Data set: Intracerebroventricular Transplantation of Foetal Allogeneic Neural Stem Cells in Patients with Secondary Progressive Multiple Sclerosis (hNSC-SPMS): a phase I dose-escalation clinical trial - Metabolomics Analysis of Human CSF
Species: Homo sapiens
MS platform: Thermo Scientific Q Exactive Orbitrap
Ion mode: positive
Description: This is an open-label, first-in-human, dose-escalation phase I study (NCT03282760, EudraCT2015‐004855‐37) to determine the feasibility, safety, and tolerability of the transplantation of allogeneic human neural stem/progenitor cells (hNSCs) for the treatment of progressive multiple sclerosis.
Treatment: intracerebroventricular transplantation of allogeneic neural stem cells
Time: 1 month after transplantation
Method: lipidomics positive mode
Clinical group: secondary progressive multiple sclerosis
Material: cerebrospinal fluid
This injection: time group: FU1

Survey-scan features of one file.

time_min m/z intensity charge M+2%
0.18 318.773 8.1e5 - -
0.18 779.483 8.0e5 - -
0.18 436.688 7.8e5 - -
0.18 664.527 7.6e5 - -
0.18 552.605 7.4e5 - -
0.18 494.646 7.3e5 - -
0.18 770.533 7.3e5 - -
0.18 610.563 7.2e5 - -
0.18 786.436 6.9e5 - -
0.18 774.527 6.5e5 - -
0.18 666.525 6.5e5 - -
0.18 494.843 6.1e5 - -
0.18 204.123 5.6e5 - -
0.18 544.617 5.4e5 - -
0.18 241.155 5.1e5 - -
0.18 364.916 4.9e5 - -
0.18 898.359 4.9e5 - -
0.18 781.480 4.8e5 - -
0.18 482.830 4.7e5 - -
0.18 306.958 4.6e5 - -
0.18 366.913 4.6e5 - -
0.18 842.397 4.5e5 - -
0.18 773.492 4.3e5 - -
0.18 424.872 3.8e5 - -
0.18 724.483 3.7e5 - -
0.18 496.840 3.7e5 - -
0.18 378.729 3.5e5 - -
0.18 308.954 3.3e5 - -
0.18 248.999 3.2e5 - -
0.18 492.846 3.2e5 - -
0.18 540.788 3.0e5 - -
0.18 422.875 3.0e5 - -
0.18 542.786 3.0e5 - -
0.18 263.074 2.8e5 - -
0.18 484.827 2.7e5 - -
0.20 203.053 1.1e7 1 -
0.20 244.079 7.4e5 - -
0.20 562.786 7.0e5 - -
0.20 175.058 3.7e5 - -
0.22 485.112 9.1e5 1 -
